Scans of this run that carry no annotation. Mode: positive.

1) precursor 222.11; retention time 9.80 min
148.1224:10 176.0606:29 180.0616:4 194.0637:10 204.0027:100 204.9947:4

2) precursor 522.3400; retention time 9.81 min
394.2823:3 440.1324:3 458.5067:3 460.2260:9 461.3128:5 468.0770:3 476.2631:5 477.1747:4 478.1953:12 479.3014:6 486.2329:9 487.0800:8 504.1611:100 505.1688:88 505.7968:3 512.6784:6 513.5716:7

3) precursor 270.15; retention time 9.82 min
105.8977:3 133.1081:6 134.0753:6 158.0769:4 170.0630:79 184.0905:11 198.0882:3 202.1004:10 208.2108:6 210.1183:42 211.1692:6 214.1417:5 224.1063:48 225.1944:4 226.1027:27 227.1751:3 228.1716:4 234.1383:29 238.0958:6 242.1297:13 252.0646:100 253.0983:17

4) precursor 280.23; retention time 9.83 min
138.1539:4 152.0499:10 165.0334:4 166.0541:49 178.1126:3 206.0577:4 220.0624:5 221.0093:3 234.1018:34 235.1481:6 236.1086:11 238.0667:3 244.0975:8 248.0379:5 252.1892:10 262.0630:100 263.0872:11 271.2691:3

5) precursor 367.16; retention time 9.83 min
278.2909:4 287.1480:3 292.2267:4 302.9680:4 305.0656:5 306.1392:6 307.1221:4 320.3462:10 321.2168:8 322.1685:100 323.1410:18 324.1042:4 330.1071:4 331.1352:9 335.1517:8 339.1154:4 348.1974:22 349.0960:89 350.1562:20

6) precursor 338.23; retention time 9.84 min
239.0835:8 243.1147:3 274.0674:5 278.1604:11 292.1749:13 293.0759:6 294.1504:12 295.1410:4 302.0916:15 303.1881:7 306.2163:7 310.0734:5 320.1526:100 320.9843:23 329.6865:4

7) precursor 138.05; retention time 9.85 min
68.9060:11 81.9995:12 95.9636:100 97.0791:10 102.0714:6 109.9779:33 111.1340:9 119.8534:63 120.9912:6

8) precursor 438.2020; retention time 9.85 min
174.1110:7 176.1971:7 218.0864:31 222.1569:7 286.3594:6 317.2446:8 332.2391:10 364.1525:7 376.1288:41 377.0973:15 378.0135:6 392.0966:13 393.0703:7 394.1404:22 402.1055:16 403.1292:7 406.1071:10 408.1580:41 409.1661:8 419.1649:20 420.2059:100 421.0655:32

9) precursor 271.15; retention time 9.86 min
170.0600:9 171.0195:21 184.9863:5 203.0621:5 211.0458:10 224.1515:3 225.1282:24 227.1102:9 235.1122:14 239.0493:4 242.9990:7 253.0116:100 254.0500:6 261.8693:5

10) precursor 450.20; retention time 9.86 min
250.2882:10 276.1158:7 288.2146:4 312.1997:8 318.2101:4 330.2069:5 350.1816:4 388.2253:7 389.0645:4 390.1472:6 391.1147:4 404.0279:12 405.2121:18 406.1472:20 412.9897:5 413.9562:24 414.9335:8 417.2641:5 431.2306:28 432.1403:100 433.0484:32 440.6753:4

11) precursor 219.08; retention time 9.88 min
146.9566:100 159.1125:3 174.9789:4 176.9700:4 191.1056:6 201.0036:29

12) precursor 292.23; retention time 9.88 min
178.0958:23 190.1029:5 198.1699:7 204.1124:9 218.1803:3 229.0320:4 232.0255:6 233.0503:3 246.0742:12 247.1011:5 248.0426:9 248.9070:4 255.9785:4 260.2671:8 264.2067:9 274.1052:100 275.0511:20 283.2297:4

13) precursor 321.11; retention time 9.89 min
153.9994:8 168.1263:3 257.1431:9 259.0860:7 260.1716:12 261.1245:16 263.0999:3 275.0725:38 276.1421:11 277.1320:6 279.2507:5 285.0551:7 286.0510:6 289.0759:5 293.1014:15 302.2145:3 303.1143:100 304.0167:23

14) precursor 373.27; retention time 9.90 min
138.0628:6 156.0259:13 188.0626:100 327.1038:4 329.0674:3 355.0898:23 356.1309:13

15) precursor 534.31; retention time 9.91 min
472.2115:6 474.3147:4 488.1034:4 489.3129:3 490.2030:9 491.2472:5 498.2800:12 499.2541:11 502.2957:4 516.1723:53 517.1153:100 524.5836:4

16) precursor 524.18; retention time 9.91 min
444.1741:3 460.2836:4 462.3856:8 463.2995:10 464.2392:5 470.4871:5 478.1997:12 479.2597:11 480.1787:20 480.9850:4 487.2825:6 488.1791:17 489.0536:5 492.0648:4 505.2228:27 506.1926:100 507.1176:21 514.5466:6

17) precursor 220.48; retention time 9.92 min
146.8350:11 148.0708:24 160.9794:3 164.0534:5 174.0079:30 175.0807:8 176.0091:5 177.0156:7 177.9620:10 179.1827:13 191.1559:3 191.9507:14 193.1292:4 201.9115:100 203.0057:40

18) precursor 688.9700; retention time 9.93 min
463.1571:6 468.2141:5 560.2939:6 561.4442:5 607.3197:4 613.8044:4 627.1974:6 628.1500:4 643.1537:10 644.2153:35 645.3049:44 652.0915:18 653.2153:15 654.1193:4 655.9179:14 657.3544:6 658.1273:5 667.1243:5 670.1557:99 671.1295:100 679.3085:8 679.9243:5

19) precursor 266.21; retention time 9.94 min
132.9628:3 149.9426:3 161.1284:4 178.1284:5 180.1964:5 192.0690:29 205.9651:7 220.1172:15 221.0838:3 222.0604:9 224.0594:4 234.0987:4 238.0780:4 248.0582:100 249.0497:10

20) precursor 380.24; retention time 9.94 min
180.0567:15 210.1868:7 277.0786:3 280.1197:3 302.0442:5 306.0672:4 315.8079:3 318.0929:4 320.2421:4 321.0521:4 334.1378:11 335.1400:6 336.1769:14 344.1966:14 348.1568:5 352.1010:4 362.0799:100 363.0856:19 370.7663:4

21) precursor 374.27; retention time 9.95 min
138.0647:4 155.9680:9 188.0817:57 189.0176:18 205.1997:4 300.1235:5 310.3073:5 314.0696:7 315.3129:5 318.2487:6 328.1858:12 329.2520:9 330.2284:15 331.1534:6 338.0647:13 339.1887:9 342.2324:6 346.2759:5 356.1411:100 357.0577:60 358.0931:4 365.7992:4

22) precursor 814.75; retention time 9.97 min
346.3223:3 415.2650:3 473.3030:4 484.0885:4 700.1620:5 708.7032:3 724.3430:3 732.6844:5 733.9499:5 752.2746:13 760.5412:5 768.2296:4 770.3093:11 771.2968:13 778.1768:21 779.1169:4 781.9088:5 783.6391:5 786.2974:3 796.1966:100 797.1842:37

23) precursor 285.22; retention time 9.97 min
196.1375:5 224.1159:100 239.1608:9 241.2645:4 242.0298:4 249.2316:3 267.0836:85 268.1516:5

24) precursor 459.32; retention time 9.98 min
396.2219:3 397.3629:8 400.1024:5 413.0515:9 414.1920:10 415.1283:19 416.2264:9 422.2808:4 423.1449:13 424.1067:8 427.1078:6 432.0761:3 440.2744:6 441.0434:100 442.1343:48 443.0024:3 449.7582:6

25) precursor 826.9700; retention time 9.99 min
496.0956:6 612.9972:5 617.4341:7 698.2277:8 746.1442:5 754.9951:6 764.2862:16 767.4233:7 772.0471:8 778.9836:5 780.2558:7 781.0034:8 782.3410:22 783.2848:14 786.8314:5 790.2151:20 791.2142:25 796.0967:8 797.1561:6 808.2795:100 809.1841:80 810.1992:6

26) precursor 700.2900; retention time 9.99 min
472.6989:3 497.4145:8 529.1440:3 545.0967:3 584.0932:6 600.1894:7 619.4222:4 636.2397:5 638.1282:21 640.3252:5 646.3663:4 654.2547:5 655.5042:4 656.2211:19 660.0661:3 663.9089:10 665.0786:4 677.7783:3 681.6196:22 682.1902:100 683.1530:23 691.0053:12

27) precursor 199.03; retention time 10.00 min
80.9589:12 82.9913:34 84.0659:7 92.9781:15 94.8885:10 96.9786:24 106.9932:14 110.9626:9 113.8827:7 120.9239:18 122.9823:7 125.0192:9 139.0519:6 152.9398:8 158.0089:24 163.0499:9 167.0466:6 171.1820:17 180.9728:100 182.1617:9 184.1487:8 189.9226:7

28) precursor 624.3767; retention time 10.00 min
422.5115:4 500.9444:3 544.3398:7 562.2535:9 563.1637:4 564.2362:4 571.0492:28 576.9883:5 578.2687:8 579.1447:10 579.6998:4 580.3525:14 581.2089:12 588.1887:19 589.0563:9 592.2408:5 604.0159:3 605.5185:4 606.2323:100 607.1910:35 615.0663:15 615.7986:6

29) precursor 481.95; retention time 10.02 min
381.1617:3 418.3119:9 419.1139:8 420.3307:12 421.2439:5 427.2873:4 435.2082:6 436.1337:9 437.3084:12 438.1381:13 445.1414:12 446.1703:16 447.2353:4 449.2595:7 450.2407:5 451.1396:4 454.1969:6 463.1046:69 464.0699:100 464.9923:16 472.3947:7 473.5357:4

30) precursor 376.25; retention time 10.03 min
205.1094:4 238.1874:9 302.1901:4 303.3033:4 312.0995:7 314.1525:7 315.2060:4 316.0927:6 318.2266:4 330.1259:11 331.1222:8 332.2623:13 333.1145:6 340.1542:15 341.1614:9 344.1687:6 345.1319:4 348.3236:4 357.2516:18 358.1279:100 359.0818:37 366.9060:10

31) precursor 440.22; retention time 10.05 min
176.1093:9 178.1243:9 220.1214:37 221.1141:7 248.0883:6 260.3145:5 262.1142:9 263.1117:10 276.1011:5 334.2189:28 335.2038:5 348.1850:7 378.1812:100 379.2075:23 392.2342:5 396.2462:13 404.1006:7 410.2024:53 411.2828:14 421.2515:7 422.1719:51 423.1627:18

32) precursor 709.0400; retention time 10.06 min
465.3082:4 488.8957:5 513.1603:4 578.4955:6 594.5148:5 629.1568:6 644.1770:5 646.3569:7 647.3156:7 655.5451:8 659.0720:5 663.6861:5 664.4006:25 665.2946:25 672.4731:24 673.2003:16 674.0211:6 677.1712:8 690.0536:58 691.1861:100 692.2449:12 700.0656:7

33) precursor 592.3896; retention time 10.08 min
220.8773:4 353.2274:5 503.1333:4 547.1991:100 549.2885:4 556.1500:5 574.1420:37 575.1209:20

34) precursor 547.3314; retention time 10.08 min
177.0288:20 221.0216:14 264.9039:16 309.0309:16 327.2731:9 353.1569:15 371.0981:10 397.0883:8 415.2972:9 441.3520:8 459.2002:28 467.0168:7 485.1533:13 501.1146:10 502.0016:8 503.2176:33 504.2007:6 511.1698:18 515.0995:6 528.2581:12 529.0951:100 530.1450:51

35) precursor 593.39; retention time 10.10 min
176.9222:4 221.0695:5 353.0271:5 459.0780:4 503.1350:4 504.2778:5 531.1637:4 532.7952:7 547.1408:100 548.1829:67 549.3296:6 550.1778:4 557.1380:9 574.8110:7 575.3414:37 576.2385:13

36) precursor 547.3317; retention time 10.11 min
177.1075:19 221.1455:9 265.0063:13 309.0631:10 327.1722:6 353.1455:11 397.1215:4 415.1413:7 416.2803:5 441.0974:5 459.1341:15 486.2085:4 502.2383:9 503.2037:22 504.1907:22 512.1879:10 513.2175:13 517.0538:5 529.2814:22 530.1741:100 531.0855:36 538.8115:5

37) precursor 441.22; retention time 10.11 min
176.0398:18 178.1226:17 220.1200:53 221.1128:15 248.1600:9 262.1826:10 263.0766:15 276.1710:12 334.2088:43 335.2183:10 378.1528:100 379.1521:60 380.1804:79 397.1906:10 398.1162:10 405.0547:10 410.2007:53 411.1102:34 412.2423:46 422.2683:34 423.0845:77 424.1691:32

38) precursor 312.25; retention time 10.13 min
186.0704:23 266.1295:9 266.9645:4 268.1619:5 269.1263:5 276.1672:11 294.0872:100 294.8275:15

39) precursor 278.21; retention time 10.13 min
147.1166:7 153.0063:6 183.1922:4 187.1055:5 191.2332:4 201.1721:11 204.1390:4 214.9964:4 216.1582:5 218.1390:11 224.9941:5 231.9943:7 233.1125:8 234.1704:8 235.2457:5 236.1016:6 243.1589:5 246.1343:6 249.1509:7 250.1031:7 260.0587:100 261.0439:31

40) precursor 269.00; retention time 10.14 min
95.0040:4 123.0111:10 140.9800:100 175.0076:6 180.1450:7 181.0580:6 193.2055:5 195.0946:4 209.1532:6 210.1884:7 213.0998:4 221.1074:4 222.0951:9 223.1089:11 225.1184:15 227.0140:5 233.0878:14 241.0692:10 250.2141:32 251.0175:78 252.1267:10 260.1941:4

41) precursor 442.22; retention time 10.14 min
220.1495:10 324.1950:4 334.3050:8 338.1104:5 379.1144:9 380.2028:28 381.2032:11 382.1178:7 388.9828:5 396.2041:11 397.0369:7 398.2062:13 399.1393:5 406.1803:10 406.9984:10 411.1449:4 412.1188:16 413.3311:5 414.2008:7 423.1881:13 424.1093:100 425.0716:44

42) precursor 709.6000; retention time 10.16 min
578.4773:6 594.2521:5 606.0162:5 611.5208:4 619.1855:5 628.3128:5 629.2239:6 633.4839:5 634.7234:8 644.7592:7 647.2227:4 655.2322:4 656.1534:5 665.2136:28 666.3473:10 673.1961:22 674.0206:4 687.6898:11 691.0872:100 692.0423:69 699.8228:6 700.6068:8

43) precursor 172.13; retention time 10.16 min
88.9131:3 98.0356:3 129.9677:3 154.0250:21 154.9325:100

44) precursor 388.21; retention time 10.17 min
143.0509:7 159.0247:14 161.0607:7 180.9490:9 183.2074:6 190.0633:25 197.1003:5 202.1639:7 242.1322:8 258.1610:36 271.1231:45 276.1738:6 324.2173:6 326.1169:10 328.1679:8 342.1538:10 344.1721:100 346.1557:17 352.2257:8 360.2385:18 370.1392:88 371.0430:29

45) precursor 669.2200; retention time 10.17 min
499.1349:4 502.1884:6 561.2307:5 564.1260:3 573.2994:5 589.1904:6 607.3127:4 615.0416:19 615.8687:5 623.2421:4 624.2448:7 625.1392:20 626.1141:4 632.1118:4 633.0374:20 634.3311:7 637.3805:5 641.3541:4 650.1168:37 651.1481:100 652.2343:12 660.1033:7

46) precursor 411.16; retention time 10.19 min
347.0011:3 351.2218:6 357.2354:5 365.1133:17 366.2173:11 367.3137:17 368.3220:3 369.1831:4 374.4341:6 375.1477:29 375.9680:5 379.0693:8 383.0275:4 392.2594:20 393.0894:100 394.1151:17 402.8542:3

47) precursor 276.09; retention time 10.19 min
174.9446:3 176.1581:3 203.9185:7 215.2185:6 216.9855:3 230.1234:15 230.8804:4 232.1357:13 234.1403:5 244.0954:6 245.0340:6 248.0890:12 257.1288:23 258.0777:100 259.0049:11 266.8790:3

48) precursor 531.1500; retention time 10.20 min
370.1980:7 388.2508:5 450.3749:5 468.2758:9 469.2637:10 470.0929:7 471.0321:6 476.9764:10 485.1402:15 486.2210:24 487.1271:17 488.3944:15 494.4609:9 495.1628:18 496.0973:6 498.2774:5 503.3979:5 512.2543:72 513.2074:100 514.1263:46 521.7789:9 522.4122:15

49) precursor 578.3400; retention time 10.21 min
380.3099:3 450.2317:4 492.1949:6 514.4948:3 515.2997:4 516.2507:8 517.1705:4 519.0663:3 525.2535:4 531.9631:5 533.2121:7 534.1511:15 535.1548:4 542.0427:12 543.0447:15 546.0911:3 548.3436:4 559.4223:8 560.1817:81 561.1204:100 562.2947:4 568.7185:5

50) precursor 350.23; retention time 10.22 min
125.1209:3 165.9684:5 172.1897:5 286.0950:5 287.2509:4 288.0849:4 290.0869:8 296.2018:3 304.0704:12 304.9420:10 306.1348:12 314.2611:11 314.9681:3 318.2786:3 331.0813:6 332.0680:100 333.1704:22

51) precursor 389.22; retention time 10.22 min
160.0930:7 190.1317:5 191.0968:6 258.1670:6 259.2084:6 271.1109:7 272.1851:17 325.0265:4 327.1914:5 329.2368:5 330.0339:4 343.1924:12 344.0786:13 345.1855:48 346.2360:5 346.9723:4 353.2460:14 354.1494:4 361.1384:9 370.9711:100 372.1741:19 381.0775:4

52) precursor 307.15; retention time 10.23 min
193.0815:4 243.1842:4 245.2344:3 246.1605:3 247.1487:10 248.1743:3 260.2672:3 261.0190:12 262.2459:4 263.1293:14 265.0869:7 270.9824:11 271.9803:4 275.1360:5 279.1550:4 279.9653:4 288.2618:21 289.0840:100 289.9819:24

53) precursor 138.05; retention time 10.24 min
94.0656:11 94.9430:11 95.9454:100 96.9657:30 110.0653:38 111.1116:9 119.9301:79 121.0224:22

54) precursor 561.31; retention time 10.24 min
278.8794:4 448.1451:4 473.3105:7 481.0498:4 499.2574:8 500.3843:4 501.3010:4 515.1525:13 515.9843:5 516.5334:5 517.3190:18 518.3998:7 524.4173:4 525.1525:20 526.1595:9 529.1774:8 530.1964:6 531.2382:5 533.0261:4 542.2828:21 543.1006:100 544.2279:35

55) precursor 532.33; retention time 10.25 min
370.3969:4 387.0003:5 400.2700:3 452.2754:6 453.2265:4 470.1822:5 471.1956:4 472.3366:4 479.0251:3 486.2449:9 487.1384:7 488.2549:20 489.1759:12 496.1273:23 496.9714:15 500.1710:4 510.1815:4 514.1703:100 515.1080:53 522.5683:4

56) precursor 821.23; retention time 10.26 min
510.3418:12 513.3192:6 623.4919:4 691.2126:4 700.1592:6 711.6608:5 723.0847:4 741.3280:10 754.7177:6 759.1767:15 767.1879:9 768.1249:4 774.8062:4 776.8444:11 777.4030:33 785.1800:13 786.3167:7 800.5651:5 802.3099:20 803.1655:100 804.3557:20 808.6286:6

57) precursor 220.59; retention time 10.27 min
133.1020:7 146.0683:4 150.0054:9 160.0476:6 161.0926:6 163.0336:5 164.0857:8 174.1430:14 174.9911:8 176.0317:10 177.1468:10 177.9958:16 179.1211:17 185.2083:4 188.1039:8 189.1273:4 192.2040:11 193.0581:11 202.0089:100 203.0045:85 204.1702:7 209.0074:4

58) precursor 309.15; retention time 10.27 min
203.0530:4 221.1348:4 227.1093:3 233.2885:4 245.0225:6 246.1055:4 247.1994:4 248.2144:5 249.0976:8 262.3244:4 263.1111:13 264.1326:7 265.2198:4 266.0769:4 273.0619:11 277.1844:5 281.0643:11 290.1902:33 291.1505:100 292.0027:7

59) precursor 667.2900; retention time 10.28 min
467.2800:3 561.0209:5 568.4326:3 576.2134:3 587.5349:5 607.1673:7 620.3170:3 621.2328:5 622.2333:3 623.1014:11 623.7422:5 624.4473:3 630.1479:4 631.2375:18 631.9385:3 634.8903:5 645.3751:6 648.3509:20 649.1957:100 650.2468:18

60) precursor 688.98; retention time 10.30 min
590.0911:4 599.2672:4 626.3209:3 627.0164:6 628.1978:3 633.7094:5 634.3264:4 635.4343:5 642.2250:7 643.3185:5 644.0931:20 645.1084:13 652.0793:7 653.0629:15 656.3262:4 670.1768:100 671.2064:57 672.2032:3 679.9193:6

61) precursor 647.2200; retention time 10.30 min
435.2473:4 454.1747:4 481.8788:3 518.9772:7 557.3111:3 567.8867:4 575.2325:4 584.2515:4 585.2960:13 587.0999:4 588.3250:4 592.4604:4 593.1791:6 600.5891:5 601.3583:3 602.5919:3 603.1786:5 611.1600:15 628.2752:20 629.1525:100 629.9310:13 637.4901:6

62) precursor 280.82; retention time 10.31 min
166.0382:4 193.1342:6 217.1401:4 219.0040:7 220.0766:8 221.1841:12 234.0190:23 235.0872:31 236.0874:19 237.0705:14 238.1705:13 239.1098:6 244.0096:5 245.0386:6 248.1565:5 249.0221:5 252.0049:6 253.1451:6 262.1139:100 263.0014:75 264.1732:4 271.1275:4

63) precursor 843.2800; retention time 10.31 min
481.5596:4 550.1763:4 689.9331:6 715.2893:4 752.9943:6 763.1064:6 765.2023:4 776.4672:4 780.0402:5 782.4039:4 789.2625:4 790.3201:11 795.2769:9 798.3472:14 799.0621:20 803.0417:12 807.4066:17 811.5178:15 812.6445:9 824.3487:21 825.1695:100 826.1607:6

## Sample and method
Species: Ircinia campana
Instrument: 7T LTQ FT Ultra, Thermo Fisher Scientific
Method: reverse phase LC, positive ESI, FT-ICR
Treatment: inhalant reef water
Material: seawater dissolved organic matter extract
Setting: near-shore hard bottom reef
Dataset: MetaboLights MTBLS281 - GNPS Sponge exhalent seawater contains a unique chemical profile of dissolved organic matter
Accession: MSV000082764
